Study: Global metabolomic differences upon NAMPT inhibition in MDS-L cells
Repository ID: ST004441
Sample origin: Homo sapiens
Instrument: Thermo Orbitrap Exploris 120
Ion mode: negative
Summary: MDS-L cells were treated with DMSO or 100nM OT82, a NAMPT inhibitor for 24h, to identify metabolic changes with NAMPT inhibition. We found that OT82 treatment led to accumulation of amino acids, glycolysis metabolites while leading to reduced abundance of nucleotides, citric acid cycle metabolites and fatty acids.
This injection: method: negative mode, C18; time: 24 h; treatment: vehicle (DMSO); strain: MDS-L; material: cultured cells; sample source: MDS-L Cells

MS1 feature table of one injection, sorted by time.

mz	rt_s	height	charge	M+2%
273.979	228	5.1e4	-	-
348.998	228	4.9e4	-	-
112.923	228	4.2e4	-	-
138.965	228	4.1e4	-	-
306.077	228	4.0e4	-	-
166.927	228	3.9e4	-	-
109.986	228	3.7e4	-	-
900.595	228	3.5e4	-	-
348.001	228	3.5e4	-	-
249.841	228	3.7e5	-	-
227.794	228	2.5e5	-	-
269.889	228	2.5e5	-	-
187.839	228	2.4e5	-	-
271.888	228	2.3e5	-	-
127.897	228	2.2e5	-	-
265.148	228	2.2e5	-	-
189.838	228	2.1e5	-	-
272.883	228	1.9e5	-	-
297.153	228	1.4e5	-	-
173.118	228	1.3e5	-	-
336.776	228	1.3e5	-	-
149.061	228	1.2e5	-	-
312.731	228	1.1e5	-	-
229.145	228	9.4e4	-	-
227.129	228	8.3e4	-	-
240.876	228	7.7e4	-	-
142.975	228	6.9e4	-	-
183.103	228	5.0e4	-	-
225.113	228	5.0e4	-	-
236.879	228	4.0e5	-	-
125.899	228	3.8e5	-	-
238.877	228	3.6e5	-	-
242.176	228	3.1e5	-	-
311.169	228	3.1e5	1	-
216.830	228	3.0e5	-	-
149.945	228	2.9e5	-	-
103.957	228	2.3e5	-	-
89.941	228	1.9e5	-	-
162.931	228	1.8e5	-	-
243.160	228	1.5e5	-	-
185.118	228	1.4e5	-	-
91.939	228	9.9e4	-	-
278.871	228	9.6e4	-	-
187.134	228	8.4e4	-	-
252.874	228	6.5e4	-	-
178.874	228	5.5e4	-	-
180.872	228	5.0e4	-	-
526.294	228	4.7e4	-	-
254.872	228	4.1e4	-	-
88.040	228	3.9e4	-	-
211.134	228	3.5e4	-	-
227.015	228	2.9e4	-	-
118.927	229	2.2e5	-	-
238.913	229	2.1e5	-	-
277.874	229	1.9e5	-	-
122.970	229	1.8e5	-	-
203.869	229	1.3e5	-	-
174.954	229	1.2e5	-	-
103.004	229	1.2e5	-	-
240.908	229	1.2e5	-	-
354.852	229	1.1e5	-	-
105.955	229	1.1e5	-	-
205.867	229	1.1e5	-	-
178.945	229	9.7e4	-	-
515.681	229	8.6e4	-	-
199.134	229	7.7e4	-	-
154.947	229	7.1e4	-	-
352.856	229	6.2e4	-	-
271.192	229	6.2e4	-	-
309.174	229	5.7e4	-	-
429.333	229	5.5e4	-	-
215.165	229	5.0e4	-	-
241.145	229	5.0e4	-	-
85.004	229	3.2e4	-	-
98.972	229	3.3e5	-	-
213.150	229	2.9e5	-	-
176.949	229	2.5e5	-	-
325.184	229	1.8e5	1	-
285.207	229	1.1e5	-	-
236.916	229	1.1e5	-	-
346.056	229	7.1e4	-	-
130.087	229	6.7e4	-	-
163.941	229	6.3e4	-	-
290.903	229	5.9e4	-	-
219.864	229	5.1e4	-	-
142.979	229	3.8e4	-	-
215.056	229	3.8e4	-	-
165.940	229	3.7e4	-	-
299.186	229	3.3e4	-	-
129.092	229	3.1e4	-	-
173.009	229	3.1e4	-	-
254.961	229	3.0e4	-	-
172.958	229	2.0e5	-	-
96.976	229	2.0e5	-	-
156.997	229	1.2e5	-	-
313.238	229	8.8e4	-	-
227.165	229	6.8e4	-	-
243.197	229	6.8e4	-	-
143.108	229	6.6e4	-	-
196.885	229	6.6e4	-	-
